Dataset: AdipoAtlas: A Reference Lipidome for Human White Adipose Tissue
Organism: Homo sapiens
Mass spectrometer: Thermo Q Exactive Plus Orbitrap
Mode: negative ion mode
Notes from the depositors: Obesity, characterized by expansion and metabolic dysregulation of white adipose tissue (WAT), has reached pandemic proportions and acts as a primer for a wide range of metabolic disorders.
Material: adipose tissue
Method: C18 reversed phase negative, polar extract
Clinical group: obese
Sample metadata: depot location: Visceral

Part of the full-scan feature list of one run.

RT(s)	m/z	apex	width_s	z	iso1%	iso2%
51	239.903	1.7e5	5	-	-	-
51	229.874	1.3e5	5	-	-	-
51	189.858	7.0e4	17	-	-	-
51	288.927	5.2e4	4	-	-	-
51	285.908	4.8e4	5	-	-	-
51	275.879	4.6e4	4	-	-	-
51	288.936	4.6e4	15	-	-	-
51	231.871	4.4e4	6	-	-	-
51	159.979	4.3e4	21	-	-	-
51	219.845	4.3e4	4	-	-	-
52	172.958	2.2e5	5	-	-	-
52	164.927	9.1e4	13	-	-	-
52	232.924	8.9e4	4	-	-	-
52	210.949	8.6e4	5	-	-	-
52	272.882	5.2e4	3	-	-	-
52	221.842	4.1e4	4	-	-	-
52	326.903	4.4e5	18	1	6	-
52	316.947	2.4e5	2	-	-	-
52	310.931	1.6e5	11	-	-	-
53	394.890	8.5e5	2	1	5	9
53	170.871	4.1e5	22	-	-	-
53	126.881	3.9e5	11	-	-	-
53	384.862	3.1e5	3	-	-	-
53	172.868	2.7e5	21	-	-	-
53	128.878	2.4e5	14	-	-	-
53	462.878	2.0e5	3	-	-	-
53	378.918	1.9e5	3	-	-	-
53	530.865	1.5e5	3	-	-	-
53	598.853	1.3e5	2	-	-	-
53	514.893	1.3e5	3	-	-	-
53	446.905	1.2e5	2	-	-	-
53	386.858	1.1e5	3	-	-	-
53	205.839	1.0e5	4	-	-	-
53	582.880	9.7e4	2	-	-	-
53	248.887	8.9e4	3	-	-	-
53	666.840	8.4e4	2	-	-	-
53	452.849	8.1e4	4	-	-	-
53	362.941	7.5e4	3	-	-	-
53	520.836	6.1e4	2	-	-	-
53	318.871	5.4e4	5	-	-	-
53	392.895	5.1e4	3	-	-	-
53	650.868	4.8e4	2	-	-	-
53	368.889	4.2e4	4	-	-	-
53	411.881	4.2e4	15	-	-	-
53	160.842	5.2e5	4	-	-	-
53	162.839	5.1e5	5	-	-	-
53	164.836	1.5e5	4	-	-	-
53	207.836	8.8e4	4	-	-	-
53	588.824	6.1e4	2	-	-	-
53	374.833	5.3e4	7	-	-	-
53	174.865	4.2e4	18	-	-	-
53	734.827	4.0e4	5	-	-	-
53	130.875	4.0e4	9	-	-	-
54	102.957	1.1e6	2	-	-	-
54	136.863	8.9e5	28	-	-	-
54	138.860	1.8e5	7	-	-	-
54	114.990	7.7e4	2	-	-	-
54	180.812	6.6e4	6	-	-	-
54	167.871	4.9e4	4	-	-	-
55	178.815	2.8e5	8	-	-	-
55	136.862	2.6e5	31	-	-	-
55	176.817	2.3e5	8	-	-	-
56	248.952	7.3e4	6	-	-	-
56	413.171	6.0e4	3	-	-	-
56	812.808	5.0e4	4	-	-	-
56	388.117	4.1e4	8	-	-	-
56	134.866	9.6e5	10	-	-	-
56	114.990	4.3e5	3	-	-	-
56	157.871	9.3e4	8	-	-	-
56	112.980	7.6e4	4	-	-	-
56	112.999	5.9e4	5	-	-	-
56	119.907	5.4e4	7	-	-	-
56	841.788	4.8e4	5	-	-	-
56	1044.750	4.5e4	7	-	-	-
56	764.770	4.1e4	6	-	-	-
57	363.217	1.0e5	7	-	-	-
57	180.813	8.1e4	7	-	-	-
57	316.937	7.7e4	5	-	-	-
57	842.785	5.6e4	7	-	-	-
57	163.897	5.5e4	5	-	-	-
57	817.823	5.0e4	6	-	-	-
57	1122.766	4.8e4	7	-	-	-
57	832.757	4.1e4	5	-	-	-
57	170.944	1.1e6	3	-	-	-
57	286.861	2.3e5	4	-	-	-
57	492.820	1.6e5	4	-	-	-
57	560.807	1.3e5	5	-	-	-
57	368.871	9.3e4	4	-	-	-
57	218.874	9.1e4	4	-	-	-
57	124.991	8.3e4	8	-	-	-
57	162.912	7.8e4	3	-	-	-
57	158.959	7.6e4	6	-	-	-
57	529.868	6.0e4	4	-	-	-
57	494.817	5.8e4	4	-	-	-
57	696.782	5.5e4	6	-	-	-
57	166.018	5.1e4	6	-	-	-
57	449.855	4.8e4	4	-	-	-
57	196.028	4.7e4	6	-	-	-
57	150.886	4.7e4	3	-	-	-
57	811.809	4.5e4	6	-	-	-
57	164.002	4.0e4	5	-	-	-
58	228.902	9.3e5	4	-	-	-
58	156.963	8.2e5	6	-	-	-
58	364.877	7.4e5	4	-	-	-
58	500.852	7.0e5	4	-	-	-
58	432.865	6.6e5	4	-	-	-
58	119.947	6.4e5	5	-	-	-
58	230.900	5.6e5	4	-	-	-
58	366.874	5.0e5	4	-	-	-
58	568.839	4.8e5	5	-	-	-
58	434.862	4.7e5	4	-	-	-
58	636.827	4.3e5	3	-	-	-
58	502.849	4.2e5	4	-	-	-
58	155.874	3.9e5	9	-	-	-
58	172.941	3.8e5	5	-	-	-
58	146.966	3.6e5	7	-	-	-
58	469.912	2.8e5	5	-	-	-
58	323.909	2.6e5	4	-	-	-
58	121.944	2.6e5	4	-	-	-
58	288.858	2.1e5	4	-	-	-
58	638.824	2.1e5	5	-	-	-
58	706.811	1.7e5	4	-	-	-
58	179.056	1.7e5	10	-	-	-
58	490.823	1.6e5	4	-	-	-
58	157.872	1.5e5	8	-	-	-
58	341.109	1.5e5	11	-	-	-
58	215.032	1.5e5	5	-	-	-
58	626.798	1.5e5	3	-	-	-
58	424.833	1.4e5	4	-	-	-
58	558.810	1.4e5	4	-	-	-
58	220.871	1.3e5	3	-	-	-
58	772.801	1.3e5	8	-	-	-
58	354.849	1.3e5	4	-	-	-
58	225.061	1.2e5	10	-	-	-
58	300.884	1.2e5	4	-	-	-
58	356.846	1.2e5	4	-	-	-
58	148.904	1.1e5	5	-	-	-
58	160.915	1.1e5	4	-	-	-
58	628.795	1.1e5	4	-	-	-
58	325.906	1.0e5	5	-	-	-
58	224.803	9.8e4	5	-	-	-
58	146.906	9.7e4	5	-	-	-
58	787.844	9.6e4	6	1	57	-
58	255.921	9.6e4	5	-	-	-
58	232.897	9.5e4	4	-	-	-
58	774.798	9.3e4	6	-	-	-
58	103.976	9.2e4	6	-	-	-
58	694.785	8.8e4	5	-	-	-
58	526.855	8.6e4	5	-	-	-
58	166.964	8.4e4	6	-	-	-
58	749.835	8.3e4	4	-	-	-
58	290.855	8.2e4	3	-	-	-
58	377.085	7.8e4	7	-	-	-
58	101.981	6.7e4	6	-	-	-
58	390.880	6.2e4	5	-	-	-
58	719.857	6.0e4	10	-	-	-
58	260.977	5.8e4	5	-	-	-
58	278.829	5.8e4	2	-	-	-
58	952.798	5.8e4	4	-	-	-
58	594.842	5.6e4	5	-	-	-
58	523.089	5.5e4	7	-	-	-
58	572.833	5.4e4	3	-	-	-
58	174.898	5.4e4	4	-	-	-
58	562.805	5.2e4	3	-	-	-
58	268.076	4.9e4	4	-	-	-
58	315.877	4.8e4	3	-	-	-
58	213.049	4.7e4	4	-	-	-
58	978.760	4.4e4	6	-	-	-
58	248.040	4.1e4	5	-	-	-
58	174.926	4.0e4	7	-	-	-
59	646.856	8.7e5	6	1	12	33
59	197.963	7.2e5	6	-	-	-
59	333.938	6.4e5	5	-	-	-
59	714.843	5.7e5	6	1	12	28
59	401.925	4.1e5	4	-	-	-
59	782.830	3.9e5	7	1	16	29
59	265.950	3.6e5	5	-	-	-
59	570.836	3.4e5	4	-	-	-
59	387.114	3.1e5	10	-	-	-
59	537.900	2.7e5	4	-	-	-
59	704.814	2.6e5	6	-	-	-
59	391.896	2.2e5	4	-	-	-
59	605.887	2.0e5	4	-	-	-
59	918.805	1.7e5	5	-	-	-
59	455.101	1.6e5	6	-	-	-
59	459.884	1.6e5	4	-	-	-
59	243.062	1.6e5	11	-	-	-
59	527.871	1.5e5	4	-	-	-
59	312.095	1.4e5	9	-	-	-
59	126.905	1.4e5	7	-	-	-
59	422.836	1.3e5	4	-	-	-
59	213.964	1.2e5	8	-	-	-
59	124.007	1.1e5	9	-	-	-
59	595.858	1.0e5	4	-	-	-
59	139.007	1.0e5	12	-	-	-
59	840.789	1.0e5	8	-	-	-
59	986.792	1.0e5	9	-	-	-
59	908.776	9.8e4	7	-	-	-
59	1054.779	9.0e4	9	-	-	-
59	436.859	8.8e4	4	-	-	-
59	152.978	8.5e4	7	-	-	-
59	154.974	8.4e4	5	-	-	-
59	673.874	7.8e4	5	-	-	-
59	244.981	7.6e4	6	-	-	-
59	110.976	7.4e4	6	-	-	-
59	458.867	7.2e4	6	-	-	-
59	816.824	7.2e4	8	-	-	-
59	910.773	6.5e4	6	-	-	-
59	192.989	6.4e4	4	-	-	-
59	846.802	6.2e4	5	-	-	-
59	381.867	6.2e4	3	-	-	-
59	976.763	6.1e4	7	-	-	-
59	210.931	6.1e4	6	-	-	-
59	132.049	6.0e4	9	-	-	-
59	778.814	5.3e4	6	-	-	-
59	172.023	5.1e4	9	-	-	-
59	920.802	5.1e4	9	-	-	-
59	289.067	4.8e4	11	-	-	-
59	226.801	4.8e4	5	-	-	-
59	762.772	4.6e4	6	-	-	-
59	140.968	4.5e4	5	-	-	-
59	656.884	1.2e6	8	1	14	7
59	724.872	6.1e5	9	1	15	7
59	118.041	3.8e5	12	-	-	-
59	203.018	3.3e5	8	-	-	-
59	850.818	2.3e5	7	1	28	37
59	271.006	2.3e5	6	-	-	-
59	468.896	1.7e5	6	-	-	-
59	928.834	1.4e5	9	-	-	-
59	332.922	1.1e5	6	-	-	-
59	197.043	1.1e5	9	-	-	-
59	377.194	1.0e5	8	-	-	-
59	188.935	1.0e5	6	-	-	-
59	748.836	7.7e4	7	-	-	-
59	672.858	7.7e4	3	-	-	-
59	884.811	7.5e4	4	-	-	-
59	923.819	7.2e4	7	-	-	-
59	159.869	6.3e4	8	-	-	-
59	210.884	6.3e4	10	-	-	-
59	145.062	6.0e4	9	-	-	-
59	129.019	5.5e4	16	-	-	-
59	261.027	5.4e4	7	-	-	-
59	461.881	4.5e4	4	-	-	-
59	141.894	4.0e4	10	-	-	-
60	114.990	5.1e5	5	-	-	-
60	137.035	5.0e5	10	-	-	-
60	176.993	4.7e5	6	-	-	-
60	792.859	4.1e5	10	1	13	-
60	128.035	3.5e5	9	-	-	-
60	267.073	2.9e5	12	-	-	-
60	860.846	1.9e5	10	-	-	-
60	536.884	1.7e5	7	-	-	-
60	198.049	1.4e5	8	-	-	-
60	151.026	1.4e5	10	-	-	-
60	335.061	1.3e5	8	-	-	-
60	312.968	1.2e5	6	-	-	-
60	232.059	1.2e5	4	-	-	-
60	207.087	1.2e5	9	-	-	-
60	373.245	1.1e5	12	-	-	-
60	400.909	1.1e5	5	-	-	-
60	996.821	1.0e5	10	-	-	-
60	604.871	9.5e4	8	-	-	-
60	380.955	8.6e4	6	-	-	-
60	339.166	8.1e4	5	-	-	-
60	889.825	7.8e4	6	-	-	-
60	1064.808	7.4e4	7	-	-	-
60	448.943	7.2e4	5	-	-	-
60	266.112	6.8e4	12	-	-	-
60	128.959	6.7e4	8	-	-	-
60	187.022	6.2e4	9	-	-	-
60	418.932	6.2e4	8	-	-	-
60	194.936	6.0e4	5	-	-	-
60	188.083	5.8e4	12	-	-	-
60	516.930	5.7e4	5	-	-	-
60	163.043	5.6e4	11	-	-	-
60	322.893	5.6e4	3	-	-	-
60	220.907	5.6e4	6	-	-	-
60	357.168	5.5e4	11	-	-	-
60	138.913	5.1e4	11	-	-	-
60	161.045	4.4e4	16	-	-	-
60	744.821	4.1e4	7	-	-	-
60	134.047	9.4e5	11	-	-	-
60	205.073	9.3e5	11	1	11	-
60	111.020	2.3e5	11	-	-	-
60	231.945	1.7e5	10	-	-	-
60	119.035	1.5e5	11	-	-	-
60	189.078	1.3e5	4	-	-	-
60	487.305	1.2e5	9	-	-	-
60	753.851	1.2e5	6	-	-	-
60	163.061	9.4e4	10	-	-	-
60	441.232	8.4e4	6	-	-	-
60	211.018	8.2e4	11	-	-	-
60	264.934	7.4e4	7	-	-	-
60	186.929	7.4e4	11	-	-	-
60	403.048	7.1e4	8	-	-	-
60	350.945	7.1e4	7	-	-	-
60	132.056	6.9e4	8	-	-	-
60	175.062	6.2e4	11	-	-	-
60	423.199	6.2e4	10	-	-	-
60	154.098	6.1e4	12	-	-	-
60	180.066	6.0e4	13	-	-	-
60	452.237	6.0e4	8	-	-	-
60	240.135	6.0e4	11	-	-	-
60	186.038	5.9e4	9	-	-	-
60	506.273	5.6e4	10	-	-	-
60	319.101	4.8e4	4	-	-	-
60	565.321	4.6e4	5	-	-	-
61	226.995	2.9e5	10	-	-	-
61	204.124	2.3e5	13	-	-	-
61	146.983	2.2e5	8	-	-	-
61	304.969	1.4e5	8	-	-	-
61	374.221	1.3e5	7	-	-	-
61	196.022	1.3e5	7	-	-	-
61	251.113	9.3e4	9	-	-	-
61	295.139	8.3e4	9	-	-	-
61	821.839	7.9e4	8	-	-	-
61	168.989	7.4e4	9	-	-	-
61	152.083	7.1e4	10	-	-	-
61	282.958	5.8e4	5	-	-	-
61	514.324	4.5e4	9	-	-	-
61	622.895	4.4e4	9	-	-	-
61	155.035	4.1e4	8	-	-	-
61	138.939	4.0e4	7	-	-	-
61	164.947	4.0e4	6	-	-	-
61	265.109	5.0e5	11	-	-	-
61	292.986	3.6e5	11	-	-	-
61	360.974	3.2e5	13	-	-	-
61	302.971	2.4e5	8	-	-	-
61	229.941	2.2e5	9	-	-	-
61	164.071	2.0e5	12	-	-	-
61	428.961	1.8e5	13	-	-	-
61	246.950	1.2e5	10	-	-	-
61	412.220	9.2e4	12	-	-	-
61	346.196	9.2e4	11	-	-	-
61	195.066	9.2e4	14	-	-	-
61	143.035	8.2e4	11	-	-	-
61	855.832	7.9e4	7	-	-	-
61	148.980	6.7e4	8	-	-	-
61	174.898	6.7e4	5	-	-	-
61	309.057	6.4e4	8	-	-	-
61	179.057	6.1e4	9	-	-	-
61	147.034	5.9e4	11	-	-	-
61	187.061	5.4e4	13	-	-	-
61	232.929	5.2e4	13	-	-	-
61	286.976	4.8e4	7	-	-	-
61	685.864	4.8e4	8	-	-	-
61	258.088	4.5e4	9	-	-	-
61	486.920	4.5e4	11	-	-	-
61	176.896	4.2e4	6	-	-	-
61	383.192	4.1e4	5	-	-	-
62	224.999	2.7e5	9	-	-	-
62	241.069	2.4e5	9	-	-	-
62	172.900	2.0e5	11	-	-	-
62	384.250	1.6e5	12	-	-	-
62	189.078	1.5e5	3	-	-	-
62	274.962	1.5e5	14	-	-	-
62	497.334	1.3e5	10	-	-	-
62	171.027	1.3e5	9	-	-	-
62	215.054	1.2e5	9	-	-	-
62	327.240	1.1e5	10	-	-	-
62	139.897	9.8e4	12	-	-	-
62	409.033	7.6e4	10	-	-	-
62	456.246	6.7e4	13	-	-	-
62	444.094	6.6e4	6	-	-	-
62	142.996	6.6e4	7	-	-	-
62	363.008	6.1e4	9	-	-	-
62	233.104	5.2e4	14	-	-	-
62	690.880	4.9e4	10	-	-	-
62	253.069	4.8e4	10	-	-	-
62	141.895	4.7e4	4	-	-	-
62	962.828	4.5e4	3	-	-	-
62	500.272	4.1e4	12	-	-	-
62	213.038	9.5e4	10	-	-	-
62	233.943	7.7e4	10	-	-	-
62	169.050	6.1e4	15	-	-	-
62	183.027	4.8e4	9	-	-	-
62	214.018	4.4e4	9	-	-	-
62	357.178	4.1e4	9	-	-	-
62	401.240	4.0e4	8	-	-	-
63	758.866	7.0e4	11	-	-	-
63	210.103	4.5e4	10	-	-	-
63	118.051	4.1e4	7	-	-	-
63	302.101	9.4e4	9	-	-	-
63	217.109	8.3e4	4	-	-	-
63	232.059	7.2e4	5	-	-	-
63	826.854	6.7e4	9	-	-	-
63	154.062	6.4e4	11	-	-	-
63	227.054	5.8e4	10	-	-	-
64	101.024	1.0e5	18	-	-	-
64	402.178	7.0e4	12	-	-	-
64	213.078	1.5e5	6	-	-	-
64	174.899	8.1e4	5	-	-	-
64	130.087	7.9e4	13	-	-	-
64	150.056	7.4e4	13	-	-	-
65	174.002	1.6e5	11	-	-	-
65	189.078	1.3e5	4	-	-	-
65	133.050	6.9e4	12	-	-	-
65	201.067	6.1e4	12	-	-	-
65	241.125	4.6e4	10	-	-	-
65	213.015	5.4e5	10	-	-	-
